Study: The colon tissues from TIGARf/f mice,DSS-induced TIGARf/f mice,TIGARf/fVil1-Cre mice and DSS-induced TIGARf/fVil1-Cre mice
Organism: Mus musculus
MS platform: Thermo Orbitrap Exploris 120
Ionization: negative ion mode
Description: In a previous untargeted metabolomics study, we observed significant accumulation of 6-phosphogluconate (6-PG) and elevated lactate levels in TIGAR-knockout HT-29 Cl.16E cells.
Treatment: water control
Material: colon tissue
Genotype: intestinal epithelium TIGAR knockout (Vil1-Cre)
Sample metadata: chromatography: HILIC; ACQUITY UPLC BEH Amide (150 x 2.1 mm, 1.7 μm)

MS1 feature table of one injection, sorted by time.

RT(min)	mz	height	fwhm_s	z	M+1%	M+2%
6.42	119.0170	3.5e5	5	-	-	-
6.42	129.0193	2.9e5	1	-	-	-
6.42	83.0251	2.5e5	8	-	-	-
6.42	87.0088	1.9e5	6	-	-	-
6.42	131.0350	1.4e5	3	-	-	-
6.42	71.0139	1.3e5	4	-	-	-
6.42	261.1317	6.3e5	2	-	-	-
6.42	392.2007	4.3e5	2	1	15	-
6.42	654.3402	3.9e5	2	1	23	-
6.42	101.0244	3.8e5	3	-	-	-
6.42	523.2705	3.7e5	2	1	25	-
6.42	120.0316	3.6e5	35	-	-	-
6.42	75.0088	3.4e5	3	-	-	-
6.42	545.2525	3.4e5	2	1	22	-
6.42	163.0248	3.3e5	3	-	-	-
6.42	676.3218	3.1e5	2	1	27	-
6.42	785.4096	3.0e5	2	1	40	-
6.42	72.9931	2.4e5	3	-	-	-
6.42	414.1832	2.1e5	2	-	-	-
6.42	128.0354	1.9e5	3	-	-	-
6.42	422.2364	1.7e5	2	-	-	-
6.42	807.3917	1.7e5	2	1	36	-
6.42	97.0281	1.3e5	2	-	-	-
6.43	89.0244	9.8e5	4	1	5	-
6.43	112.0517	8.4e5	3	1	4	-
6.43	299.0876	8.3e5	3	1	9	7
6.43	265.1031	2.7e5	3	-	-	-
6.43	135.0299	1.3e5	2	-	-	-
6.43	213.0171	5.0e5	3	1	9	-
6.43	452.1388	3.6e5	3	1	21	-
6.43	197.0292	2.5e5	3	-	-	-
6.43	567.2350	2.1e5	3	1	20	-
6.43	288.0514	2.0e5	3	-	-	-
6.43	698.3039	1.7e5	3	1	34	-
6.43	268.0132	1.6e5	2	-	-	-
6.44	85.0295	7.1e5	2	-	-	-
6.44	129.0194	5.1e5	1	1	7	-
6.44	589.2165	4.4e5	3	1	19	-
6.44	605.1899	2.0e5	3	1	20	-
6.44	188.0208	2.3e5	5	-	-	-
6.44	93.0207	2.2e5	32	-	-	-
6.44	365.1162	2.1e5	3	-	-	-
6.44	742.2679	1.7e5	2	1	28	-
6.44	368.0906	1.7e5	2	-	-	-
6.45	398.1231	1.7e5	6	1	18	-
6.45	518.1681	1.6e5	1	-	-	-
6.45	150.0422	4.8e5	8	1	6	-
6.46	119.0170	3.0e5	2	-	-	-
6.46	288.0618	1.9e5	3	1	9	36
6.47	315.0808	4.6e5	3	1	8	-
6.47	207.0636	3.1e5	3	-	-	-
6.47	270.0593	1.6e5	3	-	-	-
6.47	119.9470	1.4e5	2	-	-	-
6.47	116.9286	3.0e5	2	-	-	-
6.48	143.9915	4.0e5	2	-	-	-
6.49	119.0170	2.8e5	2	-	-	-
6.49	116.9725	1.6e5	3	-	-	-
6.50	305.0231	3.4e5	22	1	11	-
6.50	143.9915	4.6e5	3	1	3	-
6.50	223.0200	2.8e5	24	-	-	-
6.50	387.0257	2.0e5	22	-	-	-
6.51	241.0119	2.2e5	3	1	10	-
6.52	119.0170	2.7e5	3	-	-	-
6.52	116.9725	1.6e5	3	-	-	-
6.52	371.2182	1.7e5	2	1	21	-
6.53	299.0062	1.5e5	14	1	13	-
6.54	83.0251	1.6e5	3	-	-	-
6.54	186.0520	1.5e5	2	-	-	-
6.54	173.0931	1.3e5	6	-	-	-
6.55	290.0882	3.4e5	2	1	11	-
6.56	74.0248	3.7e5	4	-	-	-
6.56	116.9286	3.0e5	5	-	-	-
6.58	118.0510	7.1e5	3	1	5	-
6.58	203.0285	4.2e5	11	1	5	-
6.58	200.0540	2.3e5	9	1	7	-
6.59	83.0251	1.7e5	4	-	-	-
6.60	116.9286	3.0e5	2	-	-	-
6.61	119.0170	2.9e5	2	-	-	-
6.63	124.0074	1.6e5	5	-	-	-
6.64	143.9915	4.4e5	3	-	-	-
6.67	74.0247	8.4e5	1	-	-	-
6.67	88.0404	3.9e5	5	-	-	-
6.67	119.0170	2.7e5	6	-	-	-
6.67	115.0037	1.4e5	3	-	-	-
6.68	116.9286	3.4e5	5	-	-	-
6.68	115.0037	1.8e5	1	-	-	-
6.69	156.0278	4.5e5	6	-	-	-
6.70	116.9286	3.5e5	6	-	-	-
6.70	232.0139	1.6e5	6	1	9	-
6.70	194.9058	2.5e5	22	-	-	-
6.72	115.0037	1.3e5	4	-	-	-
6.72	102.0561	1.5e5	3	-	-	-
6.73	143.9915	4.3e5	6	-	-	-
6.73	162.9399	1.3e5	21	-	-	-
6.74	119.0170	2.8e5	1	-	-	-
6.74	119.9470	2.2e5	21	-	-	-
6.76	161.0455	1.4e5	3	1	9	-
6.77	119.0170	2.7e5	1	-	-	-
6.78	83.0251	1.6e5	10	-	-	-
6.78	119.0170	3.0e5	1	-	-	-
6.79	165.0193	6.8e5	2	1	9	-
6.79	121.0295	3.7e5	3	1	8	-
6.80	116.9286	2.9e5	3	-	-	-
6.81	119.0170	2.9e5	2	-	-	-
6.81	134.8947	1.8e5	7	-	-	-
6.82	228.0642	6.0e5	4	1	7	-
6.82	210.0537	4.2e5	4	1	7	-
6.82	124.0074	2.9e5	3	-	-	-
6.82	152.0023	2.7e5	3	-	-	-
6.82	546.2529	2.4e5	2	1	28	-
6.82	217.9741	1.9e5	3	-	-	-
6.82	195.9921	1.6e5	3	-	-	-
6.83	118.0510	3.0e5	3	-	-	-
6.83	498.3548	1.4e5	2	1	26	-
6.84	480.1229	1.6e5	2	-	-	-
6.85	737.2257	1.7e5	3	-	-	-
6.85	286.1021	1.4e5	2	-	-	-
6.85	595.2015	1.3e5	3	-	-	-
6.85	118.0510	4.9e5	3	-	-	-
6.85	171.0064	3.7e5	3	-	-	-
6.85	88.0404	3.1e5	13	-	-	-
6.85	671.1966	2.2e5	2	-	-	-
6.85	576.1943	1.8e5	3	-	-	-
6.85	72.9931	1.6e5	3	-	-	-
6.86	655.2227	8.0e5	3	1	21	10
6.86	302.1011	7.9e5	3	-	-	-
6.86	74.0248	6.1e5	3	-	-	-
6.86	89.0244	6.1e5	11	-	-	-
6.86	314.1170	5.5e5	3	1	15	-
6.86	257.0432	4.2e5	2	-	-	-
6.86	912.3255	4.1e5	2	1	38	-
6.86	135.0299	3.7e5	3	-	-	-
6.86	105.0194	3.5e5	3	-	-	-
6.86	156.9909	2.8e5	41	-	-	-
6.86	78.9593	2.6e5	3	-	-	-
6.86	243.0772	2.6e5	3	-	-	-
6.86	93.0207	2.5e5	5	-	-	-
6.86	78.9578	2.1e5	3	-	-	-
6.86	428.1092	2.1e5	3	-	-	-
6.86	101.0721	1.8e5	3	-	-	-
6.86	556.2042	1.8e5	2	-	-	-
6.86	414.0935	1.6e5	3	-	-	-
6.86	832.2985	1.5e5	2	-	-	-
6.86	109.0408	8.5e5	3	1	4	-
6.86	659.2675	7.8e5	2	1	25	-
6.86	117.0193	4.9e5	3	-	-	-
6.86	103.0037	4.8e5	4	-	-	-
6.86	292.0724	3.7e5	3	-	-	-
6.86	168.0431	3.5e5	3	-	-	-
6.86	152.9959	3.3e5	3	-	-	-
6.86	164.0387	2.8e5	3	-	-	-
6.86	833.2964	2.4e5	3	1	32	-
6.86	163.0248	2.4e5	3	-	-	-
6.86	112.0517	2.4e5	14	-	-	-
6.86	146.0594	1.9e5	4	-	-	-
6.86	84.0455	1.6e5	3	-	-	-
6.87	916.3698	3.3e5	2	1	39	-
6.87	741.2703	2.5e5	3	1	29	-
6.87	549.1750	1.4e5	3	-	-	-
6.87	96.0203	1.3e5	21	-	-	-
6.87	214.0486	4.7e5	2	-	-	-
6.87	187.1088	3.4e5	2	-	-	-
6.87	329.0870	1.8e5	5	-	-	-
6.87	253.0095	1.3e5	4	-	-	-
6.88	202.0788	9.3e5	3	1	11	-
6.88	203.0870	2.0e5	3	-	-	-
6.88	167.8776	2.1e5	136	-	-	-
6.88	169.8777	1.9e5	75	-	-	-
6.88	484.1676	1.7e5	4	-	-	-
6.89	227.0650	9.9e5	10	1	9	-
6.89	167.0437	2.3e5	5	-	-	-
6.89	641.0905	2.1e5	390	-	-	-
6.89	118.9926	1.3e5	27	-	-	-
6.89	85.0043	6.6e5	1	-	-	-
6.89	246.0134	1.3e5	5	-	-	-
6.90	116.9286	1.7e5	2	-	-	-
6.90	101.0244	2.7e5	1	-	-	-
6.91	203.0206	1.8e5	7	-	-	-
6.91	85.0043	7.7e5	1	-	-	-
6.91	104.0353	3.2e5	1	-	-	-
6.92	89.0244	3.8e5	3	-	-	-
6.92	74.0247	3.6e5	1	-	-	-
6.92	145.0143	1.0e6	2	1	6	-
6.92	112.0517	2.1e5	7	-	-	-
6.92	134.8947	1.6e5	4	-	-	-
6.92	166.9966	1.3e5	2	-	-	-
6.93	285.0704	2.8e5	2	1	9	-
6.93	201.9969	9.8e5	2	1	6	-
6.93	257.0279	1.6e5	2	-	-	-
6.94	221.0044	1.9e5	2	-	-	-
6.94	307.0524	1.6e5	2	-	-	-
6.94	194.9059	1.4e5	4	-	-	-
6.95	272.0864	1.9e5	5	-	-	-
6.96	85.0043	7.2e5	3	-	-	-
6.96	189.0129	3.1e5	8	-	-	-
6.96	87.0087	2.2e5	1	-	-	-
6.97	74.0247	4.6e5	3	-	-	-
6.97	125.0243	1.9e5	1	-	-	-
6.98	173.0933	1.8e5	2	-	-	-
6.99	222.0619	7.1e5	2	1	9	9
